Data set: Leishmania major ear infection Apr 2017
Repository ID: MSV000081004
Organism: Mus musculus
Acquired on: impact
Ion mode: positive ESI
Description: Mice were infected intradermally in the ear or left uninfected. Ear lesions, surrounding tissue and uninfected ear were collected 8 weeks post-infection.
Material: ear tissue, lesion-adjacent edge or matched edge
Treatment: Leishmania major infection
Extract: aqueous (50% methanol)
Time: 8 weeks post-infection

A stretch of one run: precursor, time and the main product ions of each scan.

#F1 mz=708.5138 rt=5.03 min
++++ (50-100%):
184.078, 495.268
+++ (15-50%):
86.103, 185.080, 327.082, 383.142, 439.200, 496.264, 551.331, 607.389

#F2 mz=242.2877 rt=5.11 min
++++ (50-100%):
242.288
+++ (15-50%):
113.024, 129.050, 130.055
++ (4-15%):
76.034, 93.044, 127.033, 145.049, 146.047, 147.044

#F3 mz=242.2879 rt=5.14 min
++++ (50-100%):
113.021, 129.054, 242.287
+++ (15-50%):
145.053
++ (4-15%):
77.015, 100.028, 129.078, 130.056, 154.073, 187.061

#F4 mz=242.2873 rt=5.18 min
++++ (50-100%):
129.052, 242.288
+++ (15-50%):
130.055, 131.032
++ (4-15%):
81.011, 111.027, 113.025, 132.053, 147.052, 185.114

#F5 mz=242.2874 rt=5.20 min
++++ (50-100%):
242.288
+++ (15-50%):
129.051, 145.045, 223.171
++ (4-15%):
85.108, 121.102, 127.038, 147.048, 148.038, 194.075

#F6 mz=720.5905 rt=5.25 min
++++ (50-100%):
184.078
+++ (15-50%):
86.104, 125.005
++ (4-15%):
185.081

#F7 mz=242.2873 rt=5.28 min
++++ (50-100%):
242.287
+++ (15-50%):
111.043, 129.054, 131.030
++ (4-15%):
85.110, 95.014, 115.021, 129.130, 168.099, 223.170

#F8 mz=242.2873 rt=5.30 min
++++ (50-100%):
242.285
+++ (15-50%):
113.021, 145.049, 223.164
++ (4-15%):
95.019, 96.012, 118.024, 129.049, 131.035, 207.138

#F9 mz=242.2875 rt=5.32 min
++++ (50-100%):
242.289
+++ (15-50%):
113.022, 129.053
++ (4-15%):
79.031, 80.041, 107.067, 130.055, 131.031, 145.048, 171.189

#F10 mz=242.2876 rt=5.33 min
++++ (50-100%):
113.022, 129.053, 242.287
+++ (15-50%):
225.149, 227.145
++ (4-15%):
85.104, 115.039, 131.031, 212.086, 221.153

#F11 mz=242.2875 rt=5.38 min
++++ (50-100%):
242.287
+++ (15-50%):
129.054, 131.032
++ (4-15%):
94.038, 100.120, 145.049, 146.059, 147.044, 197.106, 198.109

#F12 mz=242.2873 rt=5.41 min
++++ (50-100%):
129.055, 242.286
+++ (15-50%):
111.045, 113.021, 127.037, 145.043, 147.043
++ (4-15%):
155.057, 168.068, 223.168

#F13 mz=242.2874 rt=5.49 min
++++ (50-100%):
242.288
+++ (15-50%):
115.017, 129.054, 131.035
++ (4-15%):
77.011, 111.040, 113.034, 114.025, 145.035, 223.159

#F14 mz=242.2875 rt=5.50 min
++++ (50-100%):
242.288
+++ (15-50%):
113.022, 127.037, 129.052, 133.027
++ (4-15%):
81.009, 95.019, 111.043, 131.028, 149.052

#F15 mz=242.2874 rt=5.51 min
++++ (50-100%):
129.053, 242.289
+++ (15-50%):
113.022, 131.033, 145.047
++ (4-15%):
79.060, 95.021, 130.060, 133.029, 147.046

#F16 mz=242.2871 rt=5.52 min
++++ (50-100%):
129.054, 242.290
+++ (15-50%):
113.011, 113.026, 130.054, 223.164
++ (4-15%):
111.041, 112.042, 120.035, 159.099

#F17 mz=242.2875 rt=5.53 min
++++ (50-100%):
242.288
+++ (15-50%):
111.043, 113.023, 129.054, 145.049
++ (4-15%):
85.111, 95.007, 131.036, 185.105, 208.975

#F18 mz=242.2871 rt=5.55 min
++++ (50-100%):
129.053, 242.288
+++ (15-50%):
113.020
++ (4-15%):
85.111, 100.027, 100.125, 131.029, 196.118, 197.210, 226.167

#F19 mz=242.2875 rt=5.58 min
++++ (50-100%):
129.053, 242.288
+++ (15-50%):
81.009, 85.106, 113.022, 115.020, 130.058, 147.042
++ (4-15%):
91.029, 172.049

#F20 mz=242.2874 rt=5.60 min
++++ (50-100%):
242.286
+++ (15-50%):
113.023, 129.055, 145.048
++ (4-15%):
94.022, 95.010, 100.083, 112.047, 145.029, 146.052

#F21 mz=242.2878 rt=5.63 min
++++ (50-100%):
129.053, 242.289
+++ (15-50%):
113.021, 145.049, 223.177
++ (4-15%):
85.107, 95.012, 111.040, 143.072, 147.048

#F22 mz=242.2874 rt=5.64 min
++++ (50-100%):
129.054, 242.288
+++ (15-50%):
77.012, 113.022
++ (4-15%):
74.958, 132.031, 145.043, 167.068, 207.130, 227.168

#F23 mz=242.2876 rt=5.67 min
++++ (50-100%):
242.286
+++ (15-50%):
113.022, 129.051, 131.031, 223.169
++ (4-15%):
95.012, 146.046, 148.052, 168.054, 223.136

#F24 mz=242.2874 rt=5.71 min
++++ (50-100%):
242.287
+++ (15-50%):
129.053, 147.045
++ (4-15%):
111.051, 113.022, 116.988, 131.042, 131.055, 187.095, 223.165

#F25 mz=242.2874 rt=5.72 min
++++ (50-100%):
129.054, 242.285
+++ (15-50%):
95.012, 113.022, 124.096, 145.046, 203.137
++ (4-15%):
111.033, 112.047, 146.053

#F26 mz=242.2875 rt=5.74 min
++++ (50-100%):
242.289
+++ (15-50%):
95.014, 111.042, 129.055
++ (4-15%):
77.010, 113.021, 115.017, 115.043, 149.039, 151.057

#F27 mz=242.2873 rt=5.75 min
++++ (50-100%):
129.053, 242.283
+++ (15-50%):
113.021, 131.052, 145.048
++ (4-15%):
85.105, 112.997, 145.100, 147.044, 195.153

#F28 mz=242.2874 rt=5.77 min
++++ (50-100%):
129.053, 242.287
+++ (15-50%):
111.044, 113.023, 147.043
++ (4-15%):
79.028, 97.015, 133.031, 145.052, 223.164

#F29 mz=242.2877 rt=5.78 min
++++ (50-100%):
242.288
+++ (15-50%):
111.044, 113.025, 129.052, 131.031, 147.050
++ (4-15%):
114.027, 133.043, 145.048, 223.164

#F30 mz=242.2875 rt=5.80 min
++++ (50-100%):
242.287
+++ (15-50%):
113.021, 129.055, 145.049
++ (4-15%):
96.022, 111.040, 115.059, 131.033, 133.029, 199.109

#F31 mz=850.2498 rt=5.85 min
++++ (50-100%):
225.047, 285.012, 299.063
+++ (15-50%):
91.065, 167.059, 184.079, 286.012, 300.063, 355.074, 359.033

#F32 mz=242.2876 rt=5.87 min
++++ (50-100%):
242.287
+++ (15-50%):
85.110, 113.023, 129.050, 225.160
++ (4-15%):
95.011, 118.044, 119.895, 133.027, 207.136

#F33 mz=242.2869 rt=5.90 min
++++ (50-100%):
242.289
+++ (15-50%):
129.051
++ (4-15%):
75.035, 103.036, 111.043, 121.023, 131.030, 161.090, 207.131, 225.146

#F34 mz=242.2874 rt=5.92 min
++++ (50-100%):
242.289
+++ (15-50%):
85.110, 111.043, 113.023, 129.056, 129.076, 145.045
++ (4-15%):
83.094, 95.017, 160.092

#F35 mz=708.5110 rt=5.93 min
++++ (50-100%):
327.080, 439.204, 495.266
+++ (15-50%):
184.078, 251.052, 328.090, 383.141, 496.270, 551.326, 607.391

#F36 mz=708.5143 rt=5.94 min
++++ (50-100%):
327.080, 383.142, 439.205, 495.268, 551.334, 607.394
+++ (15-50%):
251.048, 328.080, 440.207, 496.272

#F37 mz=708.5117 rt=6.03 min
++++ (50-100%):
327.080, 383.142, 439.205, 495.267
+++ (15-50%):
251.051, 440.208, 496.269, 551.331, 607.392, 663.455

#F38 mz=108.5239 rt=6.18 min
++++ (50-100%):
97.017
+++ (15-50%):
87.014, 92.954, 93.015, 106.021
++ (4-15%):
74.946, 88.013, 88.999, 96.016, 98.014

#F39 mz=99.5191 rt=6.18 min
++++ (50-100%):
97.017
+++ (15-50%):
74.944, 88.014, 98.015
++ (4-15%):
84.953, 92.955

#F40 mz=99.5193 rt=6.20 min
++++ (50-100%):
97.016
+++ (15-50%):
88.011, 92.956, 98.017
++ (4-15%):
79.007, 80.003, 84.005, 89.009, 97.076
+ (0-4%):
97.119

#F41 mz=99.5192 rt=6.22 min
++++ (50-100%):
97.018
+++ (15-50%):
88.013, 98.014
++ (4-15%):
74.947, 80.002, 88.029, 89.010, 92.943

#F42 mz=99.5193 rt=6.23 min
++++ (50-100%):
88.011, 97.016
+++ (15-50%):
98.012
++ (4-15%):
74.945, 79.027, 80.005, 88.032, 89.009, 92.953, 94.953

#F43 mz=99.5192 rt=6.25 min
++++ (50-100%):
97.016
+++ (15-50%):
88.011, 88.029, 98.015
++ (4-15%):
74.946, 76.939, 79.008, 80.003, 90.954, 93.010

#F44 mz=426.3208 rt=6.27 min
++++ (50-100%):
180.962, 198.969, 216.983
+++ (15-50%):
86.102, 118.926, 136.937, 172.960, 184.081, 190.966, 264.270

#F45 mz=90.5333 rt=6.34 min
++++ (50-100%):
88.031
+++ (15-50%):
78.974, 79.029, 89.033

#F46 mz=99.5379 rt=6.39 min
++++ (50-100%):
87.010, 96.017, 97.018
+++ (15-50%):
74.946, 79.029, 88.012, 88.030, 90.952, 92.941, 98.016

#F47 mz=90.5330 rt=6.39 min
++++ (50-100%):
88.032
+++ (15-50%):
77.019, 79.027, 82.108, 88.006

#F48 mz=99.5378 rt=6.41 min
++++ (50-100%):
88.012, 97.017
+++ (15-50%):
79.025, 87.010, 88.029, 96.016, 97.036, 98.013
++ (4-15%):
80.006, 90.956

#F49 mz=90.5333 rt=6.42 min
++++ (50-100%):
88.030
+++ (15-50%):
79.007, 79.017, 87.011
++ (4-15%):
88.010

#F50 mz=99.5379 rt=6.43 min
++++ (50-100%):
90.955, 97.015
+++ (15-50%):
74.944, 87.012, 88.012, 88.032, 96.016, 97.033, 98.013
++ (4-15%):
89.007

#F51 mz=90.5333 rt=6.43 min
++++ (50-100%):
76.522, 85.528
+++ (15-50%):
77.527
++ (4-15%):
76.580, 79.148, 84.512, 88.031, 88.532, 89.008

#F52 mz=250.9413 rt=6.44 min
++++ (50-100%):
200.953
+++ (15-50%):
84.967, 102.976, 134.936, 148.946, 194.951, 202.942, 210.947
++ (4-15%):
156.896, 242.975

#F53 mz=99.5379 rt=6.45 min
++++ (50-100%):
88.031, 96.017, 97.018
+++ (15-50%):
77.002, 87.976, 90.955, 92.954, 98.017
++ (4-15%):
80.004, 88.012

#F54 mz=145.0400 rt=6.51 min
++++ (50-100%):
84.966, 122.025
+++ (15-50%):
79.006, 80.999, 97.016, 99.008, 102.978, 121.970, 123.969, 124.023

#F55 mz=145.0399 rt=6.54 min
++++ (50-100%):
84.967, 122.025
+++ (15-50%):
97.014, 102.975
++ (4-15%):
79.005, 81.001, 116.978, 123.971, 124.018, 142.988

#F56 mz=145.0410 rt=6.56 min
++++ (50-100%):
84.966, 121.971, 122.024
+++ (15-50%):
79.003, 80.999, 97.014, 99.009, 102.978, 104.015, 116.975

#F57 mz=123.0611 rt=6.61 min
++++ (50-100%):
80.057, 123.061
+++ (15-50%):
88.030, 96.050, 97.008, 99.010, 108.966
++ (4-15%):
97.035, 99.952, 117.016

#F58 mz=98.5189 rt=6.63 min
++++ (50-100%):
87.012, 96.016
+++ (15-50%):
90.953, 97.018
++ (4-15%):
75.009, 87.060, 88.015, 88.029, 96.119, 97.003

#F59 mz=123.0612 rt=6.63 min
++++ (50-100%):
123.060
+++ (15-50%):
80.057, 96.053, 108.964, 117.963
++ (4-15%):
80.987, 99.014, 99.953, 105.080, 119.018

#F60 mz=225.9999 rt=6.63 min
++++ (50-100%):
174.989, 184.977
+++ (15-50%):
116.975, 122.973, 134.988, 143.961, 156.981, 158.990, 192.998, 202.988

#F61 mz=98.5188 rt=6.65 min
++++ (50-100%):
87.010, 96.016
+++ (15-50%):
90.955
++ (4-15%):
78.006, 88.012, 88.031, 93.004, 93.015, 97.016

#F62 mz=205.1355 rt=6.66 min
++++ (50-100%):
84.967
+++ (15-50%):
174.984
++ (4-15%):
98.041, 102.975, 122.977, 127.976, 138.996, 156.979, 184.977, 185.942

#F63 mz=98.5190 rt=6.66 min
++++ (50-100%):
96.016
+++ (15-50%):
87.011, 88.031, 90.954, 97.017
++ (4-15%):
74.949, 81.945, 82.070, 86.026, 95.002

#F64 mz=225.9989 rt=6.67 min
++++ (50-100%):
174.988
+++ (15-50%):
90.952, 116.979, 118.947, 136.959, 138.970, 156.981, 176.987, 178.981, 184.975

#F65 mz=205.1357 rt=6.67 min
++++ (50-100%):
84.966, 174.991
++ (4-15%):
102.974, 120.984, 124.938, 143.048, 148.998, 161.018, 180.949, 190.955

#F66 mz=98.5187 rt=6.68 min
++++ (50-100%):
87.012, 96.016
+++ (15-50%):
90.954
++ (4-15%):
77.017, 84.011, 86.024, 88.012, 88.029, 93.013, 97.013

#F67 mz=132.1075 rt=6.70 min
++++ (50-100%):
86.103, 97.014
+++ (15-50%):
81.000, 90.955, 99.011, 113.970, 122.028, 127.000
++ (4-15%):
98.980, 98.991

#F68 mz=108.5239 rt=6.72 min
++++ (50-100%):
87.011, 96.015
+++ (15-50%):
84.012, 95.019, 99.954
++ (4-15%):
78.006, 86.015, 88.012, 90.954, 97.015

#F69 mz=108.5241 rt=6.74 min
++++ (50-100%):
87.011, 96.016
+++ (15-50%):
93.015, 95.021
++ (4-15%):
75.005, 78.006, 90.954, 99.954, 105.028, 106.024

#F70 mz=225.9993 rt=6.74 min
++++ (50-100%):
174.989
+++ (15-50%):
117.986, 136.959, 156.981, 176.985, 181.956, 184.973
++ (4-15%):
122.973, 192.997, 203.942

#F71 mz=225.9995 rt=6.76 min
++++ (50-100%):
174.989
+++ (15-50%):
135.948, 136.958, 184.972, 193.002
++ (4-15%):
97.977, 120.960, 158.993, 178.979, 179.954

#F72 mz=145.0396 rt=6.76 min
++++ (50-100%):
84.967, 121.971, 122.025
+++ (15-50%):
97.013, 99.010, 102.979, 120.987, 124.020, 142.993
++ (4-15%):
115.978

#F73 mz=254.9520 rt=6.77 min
++++ (50-100%):
203.945, 234.955
+++ (15-50%):
102.978, 169.940, 183.920, 185.933, 194.947, 213.928, 252.961
++ (4-15%):
158.924

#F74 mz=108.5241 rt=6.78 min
++++ (50-100%):
87.011, 96.016
+++ (15-50%):
86.013, 95.018, 104.004
++ (4-15%):
77.008, 97.015, 99.953, 106.025, 106.961

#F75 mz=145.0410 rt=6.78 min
++++ (50-100%):
84.966, 122.024
+++ (15-50%):
79.003, 80.996, 97.014, 99.011, 121.973
++ (4-15%):
116.976, 118.999, 124.023

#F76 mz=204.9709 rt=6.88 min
++++ (50-100%):
84.967
+++ (15-50%):
102.974, 110.987, 122.973, 139.965, 170.946, 174.989, 184.961
++ (4-15%):
136.962, 165.065

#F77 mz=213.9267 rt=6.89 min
++++ (50-100%):
84.967
+++ (15-50%):
102.977
++ (4-15%):
125.990, 134.988, 168.973, 169.933, 186.938, 193.949, 194.954, 203.938

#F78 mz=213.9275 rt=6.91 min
++++ (50-100%):
84.967
+++ (15-50%):
102.976, 174.991
++ (4-15%):
165.965, 167.921, 169.939, 170.923, 182.223, 187.025, 204.949

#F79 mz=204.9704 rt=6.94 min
++++ (50-100%):
84.968, 174.990
+++ (15-50%):
79.008, 97.014, 102.978, 120.984, 184.975
++ (4-15%):
154.141, 174.964, 197.953

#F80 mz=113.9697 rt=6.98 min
++++ (50-100%):
90.954
+++ (15-50%):
100.950, 108.962
++ (4-15%):
74.948, 86.060, 88.973, 90.007, 96.051, 113.970

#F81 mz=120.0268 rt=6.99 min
++++ (50-100%):
95.016, 97.003
+++ (15-50%):
79.001, 80.054, 88.031, 89.971, 94.015, 97.037, 113.972, 115.010

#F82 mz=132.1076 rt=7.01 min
++++ (50-100%):
86.103
+++ (15-50%):
90.954, 97.014, 99.012, 107.062
++ (4-15%):
88.012, 92.952, 117.963, 119.026, 132.104

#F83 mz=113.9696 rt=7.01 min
++++ (50-100%):
90.954
+++ (15-50%):
100.950, 108.964
++ (4-15%):
89.956, 95.996, 110.969, 113.972
+ (0-4%):
93.025
